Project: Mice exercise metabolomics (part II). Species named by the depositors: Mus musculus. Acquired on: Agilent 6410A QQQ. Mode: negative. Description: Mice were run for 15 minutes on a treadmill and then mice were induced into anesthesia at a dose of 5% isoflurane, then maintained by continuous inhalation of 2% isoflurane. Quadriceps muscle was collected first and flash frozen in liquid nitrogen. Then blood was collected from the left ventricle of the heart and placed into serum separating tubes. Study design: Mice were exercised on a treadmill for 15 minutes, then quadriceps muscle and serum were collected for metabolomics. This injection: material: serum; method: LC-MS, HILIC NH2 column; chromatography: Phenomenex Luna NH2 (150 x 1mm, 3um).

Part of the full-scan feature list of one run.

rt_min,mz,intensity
27.06,196.910,1.2e3
27.06,115.083,1.1e3
27.06,505.289,1.1e3
27.06,241.223,9.0e2
27.06,407.280,8.7e2
27.06,418.248,7.4e2
27.06,388.136,7.3e2
27.06,276.058,7.1e2
27.08,250.988,1.4e3
27.08,327.024,1.4e3
27.08,195.040,9.2e2
27.09,444.247,1.5e3
27.09,293.181,1.4e3
27.09,513.298,1.1e3
27.09,341.038,9.9e2
27.11,337.909,7.3e2
27.13,289.110,1.0e3
27.13,316.074,7.9e2
27.13,394.982,7.5e2
27.13,485.278,7.0e2
27.14,377.092,1.4e3
27.14,177.049,1.2e3
27.14,162.847,1.0e3
27.14,663.357,9.5e2
27.14,330.089,8.3e2
27.16,330.978,1.2e3
27.16,121.038,9.1e2
27.16,334.153,8.8e2
27.16,1078.853,7.6e2
27.16,636.360,7.1e2
27.18,505.282,1.1e3
27.18,330.984,1.1e3
27.19,197.814,1.4e3
27.19,463.280,1.2e3
27.19,185.163,7.7e2
27.19,171.111,7.7e2
27.19,293.897,7.3e2
27.21,221.848,1.4e3
27.21,417.077,9.7e2
27.21,270.945,8.5e2
27.21,261.133,8.3e2
27.21,318.153,7.4e2
27.23,311.916,1.0e3
27.23,473.282,8.9e2
27.23,417.204,8.4e2
27.23,404.239,8.0e2
27.23,262.075,7.3e2
27.24,458.227,8.0e2
27.26,268.909,1.3e3
27.26,192.077,1.3e3
27.26,447.273,1.1e3
27.26,271.167,9.6e2
27.26,337.905,7.6e2
27.28,133.004,9.7e2
27.28,199.178,9.6e2
27.28,472.256,7.8e2
27.29,274.058,1.5e3
27.29,248.053,1.4e3
27.29,345.096,1.3e3
27.29,463.279,9.8e2
27.29,212.936,7.1e2
27.31,289.915,1.1e3
27.31,459.311,8.8e2
27.31,331.109,8.4e2
27.31,268.162,7.5e2
27.31,129.097,7.2e2
27.33,121.033,9.7e2
27.33,211.071,8.3e2
27.34,515.285,1.2e3
27.34,444.250,1.2e3
27.34,272.894,8.9e2
27.34,432.274,7.7e2
27.36,517.284,9.8e2
27.36,274.887,8.4e2
27.38,280.992,9.0e2
27.38,329.100,8.7e2
27.38,337.908,7.8e2
27.39,470.261,9.8e2
27.41,196.910,1.5e3
27.41,461.288,1.2e3
27.41,444.980,9.0e2
27.43,275.114,1.0e3
27.43,257.931,9.3e2
27.43,444.243,8.5e2
27.43,212.935,8.2e2
27.44,503.282,1.8e3
27.44,174.065,1.3e3
27.44,311.913,1.3e3
27.44,270.941,9.3e2
27.44,880.022,9.3e2
27.44,316.070,8.0e2
27.46,248.050,1.6e3
27.46,268.906,1.2e3
27.46,293.183,8.4e2
27.48,299.826,1.5e3
27.48,313.916,8.9e2
27.48,160.847,8.5e2
27.48,419.024,7.2e2
27.49,505.283,8.3e2
27.49,460.239,7.0e2
27.51,272.892,1.3e3
27.51,806.991,9.2e2
27.51,330.089,7.9e2
27.53,209.074,1.5e3
27.53,211.939,1.3e3
27.53,461.279,1.1e3
27.54,503.279,1.7e3
27.54,330.981,1.1e3
27.54,259.928,9.5e2
27.54,271.092,9.3e2
27.54,474.231,7.5e2
27.54,260.927,7.3e2
27.56,256.243,1.3e3
27.56,449.294,8.8e2
27.56,129.100,8.0e2
27.56,473.278,7.6e2
27.56,121.037,7.1e2
27.58,250.989,1.3e3
27.58,477.274,9.5e2
27.58,327.029,8.5e2
27.58,417.189,7.2e2
27.59,219.851,1.8e3
27.59,129.096,7.8e2
27.61,293.896,7.6e2
27.61,637.357,7.3e2
27.63,196.912,1.5e3
27.63,263.063,1.3e3
27.63,186.979,9.1e2
27.63,211.072,8.0e2
27.63,444.252,7.5e2
27.63,338.903,7.4e2
27.63,276.936,7.0e2
27.64,380.981,1.0e3
27.64,230.993,9.7e2
27.64,416.277,8.0e2
27.64,276.942,7.4e2
27.66,280.990,9.3e2
27.66,335.805,7.1e2
27.68,199.176,1.1e3
27.68,581.366,9.2e2
27.68,173.084,7.7e2
27.69,253.018,1.0e3
27.69,517.284,8.3e2
27.71,661.377,7.9e2
27.71,289.105,7.8e2
27.71,180.997,7.2e2
27.73,394.983,9.5e2
27.73,271.162,8.8e2
27.73,337.901,7.6e2
27.74,272.890,1.5e3
27.74,192.073,1.2e3
27.74,327.023,1.0e3
27.74,268.910,7.8e2
27.74,502.263,7.5e2
27.74,416.273,7.1e2
27.74,196.999,7.1e2
27.78,515.288,9.6e2
27.78,388.140,7.7e2
27.79,396.873,1.0e3
27.81,270.946,8.6e2
27.83,253.022,1.1e3
27.83,311.918,9.7e2
27.83,170.839,9.5e2
27.83,494.975,7.9e2
27.83,121.039,7.0e2
27.84,339.039,1.8e3
27.84,486.255,7.1e2
27.86,417.078,1.6e3
27.88,316.071,7.6e2
27.88,505.279,7.4e2
27.88,276.941,7.4e2
27.89,214.921,1.7e3
27.89,330.978,1.3e3
27.89,352.864,9.5e2
27.89,274.889,8.2e2
27.89,449.297,7.1e2
27.89,446.247,7.0e2
27.91,174.962,1.9e3
27.91,313.915,8.8e2
27.91,259.926,8.2e2
27.91,444.243,8.0e2
27.91,271.166,7.8e2
27.93,275.116,1.0e3
27.93,133.005,8.2e2
27.94,209.072,1.5e3
27.94,293.181,8.9e2
27.96,195.039,1.1e3
27.96,271.090,9.5e2
27.96,195.820,8.5e2
27.96,212.939,8.1e2
27.96,262.074,7.2e2
27.96,172.838,7.2e2
27.98,366.894,1.2e3
27.98,156.951,9.6e2
27.98,501.272,9.5e2
27.98,470.259,9.0e2
27.99,177.046,1.4e3
27.99,136.896,9.2e2
27.99,335.909,9.1e2
28.01,330.983,1.0e3
